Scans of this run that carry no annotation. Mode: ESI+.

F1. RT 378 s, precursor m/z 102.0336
'88.0255' '1.00'; '79.0189' '0.88'; '97.0282' '0.84'; '84.9641' '0.38'; '102.0300' '0.26'; '100.0325' '0.26'; '78.9952' '0.14'; '78.9383' '0.09'; '79.0995' '0.08'

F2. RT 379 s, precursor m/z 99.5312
'97.0285' '1.00'; '79.0188' '0.89'; '88.0241' '0.67'; '87.0009' '0.31'; '80.9933' '0.27'; '98.0282' '0.05'

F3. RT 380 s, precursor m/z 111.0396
'88.0240' '1.00'; '79.0174' '0.51'; '100.0180' '0.37'; '93.1297' '0.16'

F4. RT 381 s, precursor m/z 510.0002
'507.4973' '1.00'; '471.3262' '0.43'; '312.1232' '0.40'; '455.9771' '0.40'; '315.1558' '0.37'; '351.8726' '0.37'; '507.0960' '0.37'; '133.0894' '0.35'; '242.8974' '0.32'; '241.1178' '0.32'; '360.1812' '0.31'; '408.1250' '0.31'; '429.3185' '0.31'; '464.9956' '0.30'

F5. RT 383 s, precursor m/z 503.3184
'503.3242' '1.00'; '133.0846' '0.25'; '445.8135' '0.22'; '390.3463' '0.22'; '359.1875' '0.20'; '340.8789' '0.19'; '203.1488' '0.18'; '253.2616' '0.18'; '403.2151' '0.18'; '166.0900' '0.17'; '369.3923' '0.17'; '303.1800' '0.16'; '283.2573' '0.16'; '380.8782' '0.16'

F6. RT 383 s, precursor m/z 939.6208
'939.6246' '1.00'; '799.8608' '0.14'; '937.8995' '0.13'; '602.6967' '0.09'; '311.2879' '0.08'; '690.7010' '0.08'; '309.2867' '0.08'; '557.3119' '0.08'; '517.2885' '0.07'; '896.2961' '0.07'; '731.0967' '0.07'; '564.0067' '0.06'; '721.4125' '0.06'; '831.2680' '0.06'

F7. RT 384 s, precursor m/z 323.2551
'323.2556' '1.00'; '261.1304' '0.20'; '247.2429' '0.19'; '307.1798' '0.15'; '182.9346' '0.13'; '312.9337' '0.13'; '273.8795' '0.12'; '226.8813' '0.12'; '236.8591' '0.12'; '283.2658' '0.11'; '251.0845' '0.10'; '304.8870' '0.10'; '286.1823' '0.10'; '215.0611' '0.08'

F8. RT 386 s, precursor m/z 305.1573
'305.1574' '1.00'; '211.1987' '0.12'; '212.2097' '0.10'; '165.0945' '0.07'; '295.8737' '0.05'; '252.8680' '0.05'; '286.2261' '0.05'; '229.2108' '0.04'; '262.1189' '0.03'; '289.1741' '0.03'; '285.2478' '0.03'; '123.1051' '0.03'; '284.9886' '0.02'; '244.1132' '0.02'

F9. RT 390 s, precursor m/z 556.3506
'556.3476' '1.00'; '532.7890' '0.16'; '233.0644' '0.11'; '133.0830' '0.10'; '498.3028' '0.07'; '490.3235' '0.07'; '189.7695' '0.06'; '177.1120' '0.06'; '532.2870' '0.06'; '301.9146' '0.05'; '507.2955' '0.05'; '554.3581' '0.05'; '155.0976' '0.05'; '454.2628' '0.05'

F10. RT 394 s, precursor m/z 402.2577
'402.2589' '1.00'; '399.7474' '0.22'; '400.2532' '0.21'; '400.3071' '0.05'; '271.1385' '0.04'; '375.2381' '0.04'; '377.7335' '0.04'; '399.2544' '0.04'; '386.8845' '0.04'; '378.2404' '0.03'; '300.0032' '0.03'; '382.8735' '0.03'; '190.0448' '0.03'; '391.1040' '0.03'

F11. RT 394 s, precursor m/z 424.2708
'424.2752' '1.00'; '367.8321' '0.29'; '309.9031' '0.24'; '299.8956' '0.23'; '407.9633' '0.23'; '421.2743' '0.22'; '407.3205' '0.22'; '360.8651' '0.19'; '402.7187' '0.19'; '400.2035' '0.18'; '422.7696' '0.17'; '407.2697' '0.17'; '307.0452' '0.16'; '239.1471' '0.15'

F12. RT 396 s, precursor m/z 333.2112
'333.2109' '1.00'; '233.0674' '0.08'; '311.6974' '0.07'; '251.0780' '0.06'; '311.2013' '0.06'; '277.0941' '0.05'; '259.0864' '0.04'; '225.1601' '0.03'; '234.0704' '0.03'; '205.0898' '0.03'; '321.1225' '0.03'; '218.1012' '0.02'; '161.0641' '0.02'; '274.0662' '0.02'

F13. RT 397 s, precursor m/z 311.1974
'311.1981' '1.00'; '289.1859' '0.13'; '233.0692' '0.12'; '189.0411' '0.06'; '251.0823' '0.05'; '278.2215' '0.05'; '282.9017' '0.05'; '277.1053' '0.04'; '245.1499' '0.04'; '227.0583' '0.04'; '196.9148' '0.03'; '252.0867' '0.03'; '274.8830' '0.03'; '207.0515' '0.03'

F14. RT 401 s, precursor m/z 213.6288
'149.0127' '1.00'; '131.0014' '0.72'; '211.1342' '0.47'; '167.0202' '0.45'; '185.0251' '0.41'; '134.9936' '0.29'; '194.1180' '0.29'; '193.1135' '0.27'; '162.0666' '0.25'; '184.9387' '0.24'; '202.9465' '0.23'; '121.1028' '0.22'; '194.0719' '0.22'; '149.1090' '0.18'

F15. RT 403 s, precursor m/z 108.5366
'96.0095' '1.00'; '88.0220' '0.59'; '97.0287' '0.58'; '100.0317' '0.49'

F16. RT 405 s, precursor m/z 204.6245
'167.0205' '1.00'; '193.1165' '0.56'; '149.0126' '0.41'; '97.1045' '0.38'; '130.9985' '0.28'; '194.1308' '0.23'; '176.0851' '0.23'; '185.0332' '0.23'; '169.1621' '0.20'; '135.1151' '0.19'; '166.9982' '0.19'; '112.9883' '0.18'; '122.1034' '0.18'; '93.0662' '0.16'

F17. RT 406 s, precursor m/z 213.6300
'202.1206' '1.00'; '149.0125' '0.79'; '193.1127' '0.50'; '167.0211' '0.50'; '168.9837' '0.29'; '201.9408' '0.25'; '107.0904' '0.23'; '131.9980' '0.23'; '111.1073' '0.22'; '128.9635' '0.22'; '176.1144' '0.21'; '130.9993' '0.21'; '97.0626' '0.20'; '97.1012' '0.19'

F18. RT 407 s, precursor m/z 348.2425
'311.1901' '1.00'; '348.2474' '0.61'; '308.8973' '0.44'; '255.8589' '0.42'; '95.0853' '0.38'; '330.2006' '0.36'; '296.8755' '0.35'; '201.1842' '0.35'; '237.2232' '0.34'; '131.0031' '0.34'; '135.1202' '0.33'; '283.8495' '0.30'; '223.0487' '0.30'; '313.9213' '0.29'

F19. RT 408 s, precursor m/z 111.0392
'99.5314' '1.00'; '90.5263' '0.48'; '79.0178' '0.44'; '98.5097' '0.32'; '81.5229' '0.27'; '97.0297' '0.26'; '106.5373' '0.25'; '108.5166' '0.22'; '108.5356' '0.21'; '102.5161' '0.09'; '83.9401' '0.08'; '96.6394' '0.05'

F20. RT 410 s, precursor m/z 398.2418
'398.2434' '1.00'; '387.8104' '0.53'; '152.0641' '0.50'; '370.2198' '0.42'; '375.9404' '0.40'; '283.2648' '0.35'; '280.1181' '0.35'; '382.3685' '0.35'; '391.2000' '0.33'; '310.9092' '0.32'; '283.8889' '0.32'; '177.1199' '0.29'; '282.8481' '0.28'; '363.1288' '0.28'

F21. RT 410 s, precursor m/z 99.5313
'88.0238' '1.00'; '79.0187' '0.30'; '97.0280' '0.19'; '88.0576' '0.03'

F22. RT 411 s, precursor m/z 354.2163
'354.2116' '1.00'; '283.2585' '0.33'; '207.0596' '0.20'; '263.2355' '0.20'; '213.0897' '0.19'; '258.9265' '0.18'; '331.3044' '0.16'; '101.0545' '0.15'; '281.0885' '0.14'; '214.9626' '0.14'; '263.0852' '0.14'; '109.0947' '0.14'; '107.0896' '0.14'; '301.1818' '0.13'

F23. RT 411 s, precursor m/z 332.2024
'332.2020' '1.00'; '213.0907' '0.32'; '187.0262' '0.18'; '199.0356' '0.11'; '95.0081' '0.11'; '299.0707' '0.11'; '154.0589' '0.11'; '330.1982' '0.11'; '308.1160' '0.10'; '261.9168' '0.10'; '289.1082' '0.10'; '219.1003' '0.09'; '307.1008' '0.09'; '283.2710' '0.09'

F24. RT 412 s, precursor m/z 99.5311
'79.0168' '1.00'; '97.0299' '0.85'; '88.0399' '0.52'; '88.0229' '0.52'; '91.0287' '0.42'; '87.9960' '0.33'; '97.9094' '0.17'; '90.0181' '0.13'

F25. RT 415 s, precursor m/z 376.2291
'376.2291' '1.00'; '195.1219' '0.50'; '89.0598' '0.16'; '133.0834' '0.15'; '257.1087' '0.14'; '283.2608' '0.13'; '313.8344' '0.11'; '263.0869' '0.10'; '226.1010' '0.09'; '107.0774' '0.08'; '253.1101' '0.08'; '259.1071' '0.08'; '196.1237' '0.08'; '235.1024' '0.08'

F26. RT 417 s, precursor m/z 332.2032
'332.2049' '1.00'; '151.0957' '0.81'; '213.0876' '0.62'; '303.1813' '0.62'; '160.0557' '0.54'; '283.2611' '0.48'; '263.0832' '0.40'; '109.1012' '0.29'; '182.0656' '0.27'; '304.1915' '0.26'; '284.2672' '0.24'; '325.1173' '0.24'; '219.0508' '0.23'; '330.3553' '0.23'

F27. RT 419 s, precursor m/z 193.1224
'97.9908' '1.00'; '97.0967' '0.57'; '170.1019' '0.52'; '173.1075' '0.45'; '176.9851' '0.45'; '123.1174' '0.41'; '191.1190' '0.36'; '95.0851' '0.35'; '109.1039' '0.33'; '174.9722' '0.29'; '148.0740' '0.17'; '172.1050' '0.16'; '181.1660' '0.11'

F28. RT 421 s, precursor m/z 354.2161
'354.2168' '1.00'; '235.1057' '0.29'; '283.2621' '0.24'; '226.0946' '0.20'; '263.0791' '0.17'; '182.0695' '0.11'; '233.0736' '0.10'; '332.7000' '0.10'; '204.0802' '0.09'; '279.2454' '0.09'; '311.1866' '0.09'; '293.1040' '0.09'; '333.1211' '0.09'; '145.0150' '0.08'

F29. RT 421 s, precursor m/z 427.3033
'427.3025' '1.00'; '347.3122' '0.22'; '151.0930' '0.10'; '216.8888' '0.08'; '348.3206' '0.07'; '347.2270' '0.06'; '333.3160' '0.05'; '399.2557' '0.05'; '325.2021' '0.05'; '134.0925' '0.04'; '97.1000' '0.04'; '338.8940' '0.04'; '95.0843' '0.04'; '269.2530' '0.04'

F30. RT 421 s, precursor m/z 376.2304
'376.2280' '1.00'; '307.1052' '0.23'; '182.0696' '0.21'; '257.1138' '0.16'; '263.0855' '0.14'; '283.2604' '0.12'; '204.0881' '0.11'; '132.0438' '0.11'; '319.0989' '0.11'; '345.2085' '0.11'; '258.1187' '0.09'; '354.7164' '0.09'; '160.0555' '0.09'; '175.0328' '0.09'

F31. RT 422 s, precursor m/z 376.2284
'376.2325' '1.00'; '160.0609' '0.21'; '283.2597' '0.17'; '204.0822' '0.16'; '307.1102' '0.15'; '308.1888' '0.14'; '263.0803' '0.13'; '369.0248' '0.12'; '350.8680' '0.10'; '182.0715' '0.09'; '157.1029' '0.08'; '149.0101' '0.08'; '95.0830' '0.08'; '230.0459' '0.08'

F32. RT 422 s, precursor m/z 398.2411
'149.0237' '1.00'; '240.1012' '0.33'; '268.0991' '0.18'; '266.0774' '0.17'; '296.1299' '0.15'; '150.0263' '0.12'; '369.1978' '0.11'; '252.0571' '0.11'; '269.1010' '0.09'; '267.0830' '0.09'; '354.1752' '0.09'; '270.1216' '0.09'; '145.0505' '0.08'; '248.1040' '0.08'

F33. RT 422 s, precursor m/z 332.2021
'332.2042' '1.00'; '201.1590' '0.34'; '145.0375' '0.32'; '313.3064' '0.32'; '204.0820' '0.31'; '123.1202' '0.26'; '83.0841' '0.22'; '313.1976' '0.21'; '175.0258' '0.16'; '303.1962' '0.07'; '283.2606' '0.05'

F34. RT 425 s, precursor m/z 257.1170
'246.1088' '1.00'; '139.0829' '0.93'; '251.8970' '0.85'; '178.0396' '0.76'; '195.0563' '0.74'; '103.0245' '0.72'; '149.0128' '0.72'; '163.0260' '0.69'; '233.9360' '0.69'; '185.1310' '0.60'; '206.0660' '0.60'; '238.0867' '0.53'; '244.0792' '0.52'; '253.1521' '0.51'

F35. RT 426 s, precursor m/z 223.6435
'167.0245' '1.00'; '130.9991' '0.58'; '95.0829' '0.38'; '214.1260' '0.37'; '212.1364' '0.36'; '90.9770' '0.28'; '185.0293' '0.22'; '121.1265' '0.12'; '161.0541' '0.06'; '106.8517' '0.04'

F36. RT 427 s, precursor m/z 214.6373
'151.0553' '1.00'; '186.1021' '0.92'; '193.0328' '0.79'; '150.0123' '0.65'; '213.1100' '0.65'; '167.0041' '0.63'; '90.0845' '0.20'; '150.9241' '0.20'

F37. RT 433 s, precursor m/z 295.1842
'295.1848' '1.00'; '176.0704' '0.69'; '283.2628' '0.26'; '154.0566' '0.18'; '263.0785' '0.12'; '219.0552' '0.09'; '207.0560' '0.07'; '167.0638' '0.05'; '284.2708' '0.05'; '273.1789' '0.04'; '245.0680' '0.03'; '177.0724' '0.03'; '109.1009' '0.02'; '237.0681' '0.02'

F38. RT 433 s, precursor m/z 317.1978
'317.1981' '1.00'; '198.0820' '0.37'; '283.2627' '0.19'; '307.1068' '0.11'; '263.0815' '0.07'; '219.0516' '0.07'; '237.0645' '0.04'; '154.0552' '0.04'; '284.2654' '0.04'; '220.0577' '0.03'; '207.0595' '0.03'; '281.0952' '0.03'; '176.0711' '0.02'; '225.0611' '0.02'

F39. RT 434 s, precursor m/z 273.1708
'154.0572' '1.00'; '273.1715' '0.89'; '263.0841' '0.25'; '219.0548' '0.19'; '163.0254' '0.14'; '237.0639' '0.12'; '251.1628' '0.09'; '264.0803' '0.08'; '207.0534' '0.07'; '233.0686' '0.07'; '119.0328' '0.07'; '132.0516' '0.07'; '162.0546' '0.06'; '156.0484' '0.06'

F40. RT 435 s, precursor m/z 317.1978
'317.1980' '1.00'; '198.0840' '0.24'; '283.2633' '0.18'; '189.0783' '0.17'; '307.1067' '0.10'; '284.2679' '0.10'; '176.0684' '0.10'; '263.0805' '0.08'; '181.0375' '0.05'; '251.0769' '0.05'; '189.0458' '0.04'; '167.0620' '0.04'; '237.0639' '0.04'; '175.0248' '0.03'

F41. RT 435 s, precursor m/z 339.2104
'339.2115' '1.00'; '283.2641' '0.48'; '263.0793' '0.28'; '220.0947' '0.18'; '189.0775' '0.17'; '307.1097' '0.17'; '284.2669' '0.17'; '219.0548' '0.16'; '211.0912' '0.09'; '233.0686' '0.07'; '245.0698' '0.07'; '281.0925' '0.06'; '176.0746' '0.05'; '213.0842' '0.05'

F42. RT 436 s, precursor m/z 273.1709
'154.0565' '1.00'; '273.1718' '0.98'; '263.0819' '0.28'; '219.0545' '0.16'; '132.0458' '0.07'; '251.1568' '0.06'; '175.0301' '0.06'; '193.0372' '0.05'; '237.0665' '0.04'; '264.0864' '0.04'; '201.0419' '0.03'; '220.0609' '0.03'; '145.0459' '0.03'; '267.0790' '0.03'

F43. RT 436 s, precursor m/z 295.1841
'295.1856' '1.00'; '176.0705' '0.81'; '263.0827' '0.32'; '283.2617' '0.16'; '154.0547' '0.11'; '219.0549' '0.10'; '281.0909' '0.08'; '237.0657' '0.07'; '207.0547' '0.06'; '193.0381' '0.06'; '201.0429' '0.05'; '233.0694' '0.05'; '177.0719' '0.05'; '284.2679' '0.05'

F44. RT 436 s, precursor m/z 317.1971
'317.1991' '1.00'; '283.2623' '0.36'; '198.0831' '0.28'; '307.1096' '0.15'; '189.0777' '0.14'; '263.0805' '0.11'; '167.0667' '0.10'; '219.0516' '0.10'; '176.0714' '0.05'; '199.0832' '0.04'; '308.1105' '0.04'; '284.2750' '0.03'; '189.0437' '0.03'; '190.0867' '0.02'

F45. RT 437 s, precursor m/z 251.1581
'251.1572' '1.00'; '229.1443' '0.52'; '132.0426' '0.49'; '141.0480' '0.43'; '237.0664' '0.34'; '193.0364' '0.28'; '175.0275' '0.25'; '132.1335' '0.20'; '134.0382' '0.20'; '238.1567' '0.20'; '110.0317' '0.18'; '133.1005' '0.17'; '219.0511' '0.15'; '119.0385' '0.14'

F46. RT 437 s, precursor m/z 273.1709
'273.1714' '1.00'; '154.0568' '0.58'; '263.0833' '0.13'; '251.1575' '0.11'; '237.0652' '0.05'; '219.0535' '0.05'; '175.0278' '0.03'; '163.0280' '0.02'; '193.0396' '0.02'; '202.9462' '0.02'; '145.0510' '0.02'; '155.0565' '0.02'; '220.0595' '0.02'; '260.1583' '0.02'

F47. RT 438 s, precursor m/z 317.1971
'317.1989' '1.00'; '198.0811' '0.22'; '283.2643' '0.17'; '307.1062' '0.12'; '263.0772' '0.08'; '284.2688' '0.06'; '176.0728' '0.06'; '167.0682' '0.05'; '207.0616' '0.05'; '189.0419' '0.04'; '189.0817' '0.03'; '219.0553' '0.03'; '175.0263' '0.03'; '308.1139' '0.02'

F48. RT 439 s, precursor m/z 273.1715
'154.0565' '1.00'; '273.1736' '0.73'; '163.0276' '0.20'; '263.0777' '0.16'; '237.0657' '0.14'; '95.0866' '0.11'; '271.2009' '0.10'; '97.0622' '0.09'; '261.1239' '0.09'; '112.9883' '0.09'; '153.0452' '0.08'; '253.1328' '0.08'; '235.0974' '0.07'; '193.0363' '0.07'

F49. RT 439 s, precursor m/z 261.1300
'261.1308' '1.00'; '259.1822' '0.04'; '207.0578' '0.04'; '259.1288' '0.03'; '139.0470' '0.03'; '207.1367' '0.03'; '130.9998' '0.03'; '244.2376' '0.02'; '251.0750' '0.02'; '95.0833' '0.02'; '233.0637' '0.02'; '208.0657' '0.02'; '190.9816' '0.02'; '247.2429' '0.01'

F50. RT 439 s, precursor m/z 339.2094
'339.2109' '1.00'; '337.2079' '0.27'; '317.2007' '0.17'; '283.2598' '0.17'; '233.0717' '0.13'; '293.1602' '0.13'; '307.1035' '0.12'; '167.0624' '0.11'; '273.1732' '0.10'; '189.0075' '0.09'; '319.9015' '0.08'; '245.0694' '0.08'; '337.1367' '0.08'; '220.0888' '0.08'

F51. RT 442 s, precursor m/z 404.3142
'404.3144' '1.00'; '196.1360' '0.22'; '266.2089' '0.07'; '266.1881' '0.07'; '272.1130' '0.06'; '309.2632' '0.06'; '269.1922' '0.06'; '250.1778' '0.06'; '337.2718' '0.05'; '238.1803' '0.05'; '402.2318' '0.05'; '93.0822' '0.05'; '111.0777' '0.05'; '402.0155' '0.05'

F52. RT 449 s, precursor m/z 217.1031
'217.1046' '1.00'; '197.9914' '0.07'; '198.0168' '0.05'

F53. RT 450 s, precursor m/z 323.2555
'323.2579' '1.00'; '232.0594' '0.11'; '191.0823' '0.10'; '267.1664' '0.10'; '274.0724' '0.09'; '231.0595' '0.08'; '321.1315' '0.08'; '193.0233' '0.07'; '307.2405' '0.07'; '295.1042' '0.07'; '246.8897' '0.06'; '293.0885' '0.05'; '306.2784' '0.04'; '277.1108' '0.03'

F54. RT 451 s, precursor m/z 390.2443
'390.2488' '1.00'; '311.2965' '0.28'; '257.1218' '0.24'; '338.2188' '0.12'; '240.0663' '0.12'; '372.1015' '0.11'; '201.0275' '0.10'; '372.8946' '0.10'; '271.9265' '0.10'; '298.0966' '0.10'; '107.0897' '0.09'; '233.9304' '0.09'; '299.3513' '0.08'; '371.2756' '0.08'

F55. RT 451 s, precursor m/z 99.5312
'79.0177' '1.00'; '99.5348' '0.73'; '91.5433' '0.55'; '97.0280' '0.46'; '90.5222' '0.38'

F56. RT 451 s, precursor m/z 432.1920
'432.1904' '1.00'; '302.0561' '0.31'; '149.0250' '0.20'; '274.0607' '0.12'; '415.2529' '0.11'; '274.0285' '0.11'; '330.0948' '0.09'; '301.0458' '0.08'; '300.0491' '0.07'; '332.0856' '0.07'; '292.1345' '0.07'; '303.0726' '0.06'; '143.0715' '0.06'; '258.0263' '0.06'

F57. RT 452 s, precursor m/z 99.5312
'88.0218' '1.00'; '97.9942' '0.82'

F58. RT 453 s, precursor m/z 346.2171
'346.2184' '1.00'; '213.0877' '0.27'; '269.2527' '0.23'; '283.2603' '0.21'; '147.0474' '0.17'; '311.2871' '0.16'; '311.3687' '0.13'; '328.2075' '0.13'; '160.0646' '0.12'; '305.2417' '0.09'; '277.0973' '0.09'; '205.0375' '0.08'; '97.0651' '0.08'; '270.2461' '0.08'

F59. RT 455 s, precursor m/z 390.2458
'390.2463' '1.00'; '204.0830' '0.18'; '317.3478' '0.09'; '328.7229' '0.08'; '381.1431' '0.08'; '198.0844' '0.07'; '318.0778' '0.06'; '248.1055' '0.06'; '273.3420' '0.06'; '223.0508' '0.06'; '311.2919' '0.05'; '257.0686' '0.05'; '387.8903' '0.05'; '239.1758' '0.05'

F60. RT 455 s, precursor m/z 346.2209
'346.2187' '1.00'; '269.2461' '0.72'; '311.2932' '0.22'; '213.0866' '0.22'; '270.2499' '0.18'; '337.1135' '0.16'; '250.0745' '0.15'; '287.1827' '0.12'; '308.8973' '0.09'; '228.1029' '0.09'; '80.9473' '0.09'; '219.0609' '0.09'; '205.0305' '0.08'; '213.0452' '0.08'

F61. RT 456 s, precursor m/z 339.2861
'339.2848' '1.00'; '331.2146' '0.44'; '313.2040' '0.15'; '329.7308' '0.13'; '255.2209' '0.12'; '337.1028' '0.12'; '202.1954' '0.11'; '295.1936' '0.09'; '337.2697' '0.09'; '332.2233' '0.08'; '275.2530' '0.08'; '284.1277' '0.08'; '275.1487' '0.07'; '191.0567' '0.05'

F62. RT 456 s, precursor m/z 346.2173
'346.2217' '1.00'; '269.2470' '0.52'; '182.0771' '0.11'; '226.1018' '0.11'; '337.1169' '0.11'; '138.0447' '0.11'; '293.0907' '0.10'; '311.3026' '0.10'; '213.0884' '0.10'; '332.2402' '0.09'; '81.0684' '0.09'; '293.6840' '0.08'; '270.2495' '0.07'; '271.2533' '0.07'

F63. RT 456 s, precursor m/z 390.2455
'390.2426' '1.00'; '257.1143' '0.47'; '248.1086' '0.19'; '307.1015' '0.18'; '283.2777' '0.17'; '368.7291' '0.16'; '182.0664' '0.16'; '145.0511' '0.12'; '262.0824' '0.10'; '263.0825' '0.09'; '219.0641' '0.09'; '354.1952' '0.09'; '203.0574' '0.08'; '204.0808' '0.08'

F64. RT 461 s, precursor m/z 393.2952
'393.2958' '1.00'; '242.1508' '0.09'; '189.0849' '0.08'; '374.8374' '0.07'; '373.0287' '0.07'; '157.1451' '0.06'; '339.1409' '0.06'; '305.1046' '0.05'; '391.1608' '0.04'; '210.9410' '0.02'; '389.1317' '0.02'

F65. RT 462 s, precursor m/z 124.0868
'124.0862' '1.00'; '85.0757' '0.05'

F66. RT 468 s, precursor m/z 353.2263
'353.2297' '1.00'; '311.2933' '0.59'; '220.0971' '0.32'; '351.1320' '0.28'; '289.1009' '0.22'; '312.2955' '0.16'; '333.9418' '0.15'; '339.8962' '0.15'; '189.0468' '0.14'; '161.0592' '0.13'; '219.0566' '0.13'; '333.2029' '0.12'; '278.9034' '0.12'; '307.0970' '0.12'

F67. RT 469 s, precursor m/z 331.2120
'331.2149' '1.00'; '311.2984' '0.78'; '198.0824' '0.59'; '176.0714' '0.30'; '197.0800' '0.22'; '207.0551' '0.21'; '205.0336' '0.20'; '189.0799' '0.16'; '143.0912' '0.14'; '307.1093' '0.14'; '238.0651' '0.14'; '219.0505' '0.13'; '313.3134' '0.13'; '263.0766' '0.13'

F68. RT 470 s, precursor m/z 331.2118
'331.2120' '1.00'; '198.0807' '0.34'; '312.2972' '0.10'; '263.0828' '0.10'; '176.0690' '0.07'; '237.0697' '0.06'; '311.2980' '0.06'; '189.0445' '0.05'; '329.2329' '0.05'; '167.1726' '0.04'; '227.0522' '0.03'; '189.0801' '0.03'; '265.1754' '0.03'; '241.1135' '0.03'

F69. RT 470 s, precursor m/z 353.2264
'353.2278' '1.00'; '211.0879' '0.21'; '220.0956' '0.15'; '176.0727' '0.10'; '331.3039' '0.09'; '307.1047' '0.08'; '198.0872' '0.07'; '165.1264' '0.06'; '351.1887' '0.06'; '311.2929' '0.06'; '198.2208' '0.06'; '308.1182' '0.05'; '243.1408' '0.05'; '116.0770' '0.05'

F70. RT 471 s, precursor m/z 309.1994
'309.2010' '1.00'; '176.0719' '0.44'; '219.0550' '0.23'; '307.1050' '0.18'; '263.0826' '0.18'; '167.0636' '0.16'; '261.0557' '0.09'; '171.0361' '0.07'; '175.0193' '0.07'; '163.0289' '0.06'; '107.0859' '0.06'; '207.0524' '0.05'; '268.3022' '0.05'; '283.7766' '0.04'

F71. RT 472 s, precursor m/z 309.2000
'309.2022' '1.00'; '176.0703' '0.80'; '307.1035' '0.48'; '263.0816' '0.28'; '177.0686' '0.11'; '167.0659' '0.10'; '193.0346' '0.09'; '145.0166' '0.09'; '119.0339' '0.09'; '155.0201' '0.09'; '237.0608' '0.09'; '157.1211' '0.09'; '154.0574' '0.09'; '251.0773' '0.08'

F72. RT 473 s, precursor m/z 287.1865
'287.1877' '1.00'; '154.0567' '0.72'; '263.0791' '0.23'; '132.0439' '0.12'; '237.0636' '0.11'; '265.1856' '0.08'; '141.0497' '0.07'; '225.0592' '0.06'; '285.1438' '0.06'; '262.8964' '0.06'; '163.0280' '0.06'; '98.9749' '0.06'; '222.9029' '0.05'; '285.2410' '0.05'

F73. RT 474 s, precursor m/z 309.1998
'309.2001' '1.00'; '176.0704' '0.19'; '307.1074' '0.14'; '154.0577' '0.12'; '211.1663' '0.06'; '263.0842' '0.06'; '219.0456' '0.05'; '293.2973' '0.05'; '111.1479' '0.04'; '177.1680' '0.04'; '266.2863' '0.04'; '237.0677' '0.04'; '221.1928' '0.03'; '226.9482' '0.03'

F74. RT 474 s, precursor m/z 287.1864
'154.0570' '1.00'; '287.1870' '0.82'; '263.0795' '0.22'; '237.0667' '0.19'; '281.0914' '0.17'; '257.1778' '0.14'; '175.0280' '0.13'; '189.0442' '0.13'; '222.9102' '0.11'; '241.9228' '0.11'; '265.8009' '0.11'; '270.8850' '0.11'; '220.0621' '0.11'; '224.9037' '0.10'

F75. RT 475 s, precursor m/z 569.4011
'569.4025' '1.00'; '497.3388' '0.07'; '551.4630' '0.05'; '567.3580' '0.05'; '539.5106' '0.05'; '352.2513' '0.05'; '361.2030' '0.05'; '537.0096' '0.04'; '133.0892' '0.04'; '137.1329' '0.04'; '370.8108' '0.04'; '566.4999' '0.04'; '285.2940' '0.04'; '239.1501' '0.04'

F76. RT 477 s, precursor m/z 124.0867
'124.0859' '1.00'; '123.0986' '0.11'

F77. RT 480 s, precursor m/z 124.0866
'124.0871' '1.00'; '124.0377' '0.20'; '123.0937' '0.09'; '124.1351' '0.05'

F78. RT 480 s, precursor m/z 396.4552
'396.4570' '1.00'; '283.8941' '0.05'; '146.1002' '0.05'; '360.2252' '0.04'; '228.2758' '0.04'; '297.1394' '0.04'; '214.2512' '0.03'; '212.2366' '0.03'; '377.2133' '0.02'

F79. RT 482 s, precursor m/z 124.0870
'124.0884' '1.00'; '93.9548' '0.06'

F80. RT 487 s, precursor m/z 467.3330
'467.3325' '1.00'; '184.8912' '0.04'; '400.8511' '0.04'; '359.2962' '0.03'; '465.3790' '0.03'; '352.8258' '0.03'; '367.2461' '0.03'; '424.3089' '0.03'; '371.8419' '0.03'; '159.0990' '0.03'; '424.8229' '0.02'; '451.3510' '0.02'; '402.7213' '0.02'; '409.3427' '0.02'

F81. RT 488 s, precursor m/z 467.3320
'467.3338' '1.00'; '211.2054' '0.09'; '352.9941' '0.06'; '280.2486' '0.06'; '450.8259' '0.06'; '420.8170' '0.06'; '465.3219' '0.05'; '257.3025' '0.05'; '356.1548' '0.05'; '423.3236' '0.04'; '363.3017' '0.04'

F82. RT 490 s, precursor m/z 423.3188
'423.3168' '1.00'; '284.8127' '0.14'; '395.2314' '0.13'; '308.8971' '0.12'; '360.8528' '0.11'; '189.0066' '0.10'; '400.2371' '0.10'; '199.0290' '0.10'; '421.3159' '0.10'; '201.0738' '0.09'; '242.8444' '0.09'; '201.0540' '0.09'; '195.0161' '0.09'; '190.9600' '0.08'

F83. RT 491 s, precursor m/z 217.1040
'217.1035' '1.00'; '177.1050' '0.10'; '173.0961' '0.08'

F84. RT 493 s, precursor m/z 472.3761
'472.3728' '1.00'; '196.1304' '0.26'; '236.1617' '0.17'; '423.8012' '0.11'; '284.8224' '0.10'; '333.1172' '0.10'; '429.7933' '0.08'; '251.9638' '0.08'; '221.1168' '0.06'; '454.3589' '0.06'; '375.7044' '0.04'; '455.3756' '0.02'

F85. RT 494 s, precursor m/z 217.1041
'217.1046' '1.00'; '200.9226' '0.11'

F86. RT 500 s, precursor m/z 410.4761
'410.4700' '1.00'; '301.1367' '0.11'; '328.8168' '0.09'; '384.8051' '0.08'; '234.0339' '0.07'; '344.8166' '0.06'; '278.8981' '0.05'; '367.3780' '0.05'; '343.9473' '0.03'; '322.7933' '0.02'

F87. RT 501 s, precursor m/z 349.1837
'349.1851' '1.00'; '290.8697' '0.10'; '331.3609' '0.09'; '262.1548' '0.07'; '333.2541' '0.07'; '177.0058' '0.05'; '162.9064' '0.05'; '193.0915' '0.05'; '200.9255' '0.05'; '303.8318' '0.05'; '331.8491' '0.05'; '346.8188' '0.04'; '302.9207' '0.02'

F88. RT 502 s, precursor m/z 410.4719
'410.4733' '1.00'; '407.3278' '0.03'; '209.0006' '0.03'; '370.8484' '0.03'; '293.8957' '0.03'; '366.8773' '0.02'; '242.2831' '0.02'; '301.1443' '0.02'; '205.1318' '0.02'; '240.1968' '0.02'; '301.8661' '0.02'; '362.8726' '0.02'; '345.8151' '0.01'; '359.7477' '0.01'

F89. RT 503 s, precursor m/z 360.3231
'360.3181' '1.00'; '262.8698' '0.10'; '343.7727' '0.08'; '340.8667' '0.08'; '319.7027' '0.08'; '310.3456' '0.07'; '341.2496' '0.07'; '90.9762' '0.06'; '158.9619' '0.05'; '340.8332' '0.05'; '341.8680' '0.05'; '287.9137' '0.05'; '313.1592' '0.05'; '335.9171' '0.03'

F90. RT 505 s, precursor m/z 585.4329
'585.4331' '1.00'; '95.0866' '0.09'; '240.9175' '0.08'; '555.3906' '0.08'; '583.6049' '0.08'; '569.7830' '0.08'; '556.4216' '0.07'; '310.2921' '0.07'; '421.3733' '0.07'; '466.4256' '0.07'; '468.3253' '0.07'; '499.3617' '0.07'; '265.2727' '0.07'; '516.8092' '0.06'

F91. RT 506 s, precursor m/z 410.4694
'410.4731' '1.00'; '251.0656' '0.07'; '215.2543' '0.05'; '217.0400' '0.05'; '214.2579' '0.05'; '95.0913' '0.04'; '338.8717' '0.04'; '243.2885' '0.04'; '298.2089' '0.03'; '364.8213' '0.02'; '395.3642' '0.02'; '285.8029' '0.02'

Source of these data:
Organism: Homo sapiens
MS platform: maXis
Sample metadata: clinical group: healthy; method: C18 reverse phase, ESI positive, maXis; material: facial skin swab; extract: ethanol-water 1:1
Dataset: Shiseido skin samples
MassIVE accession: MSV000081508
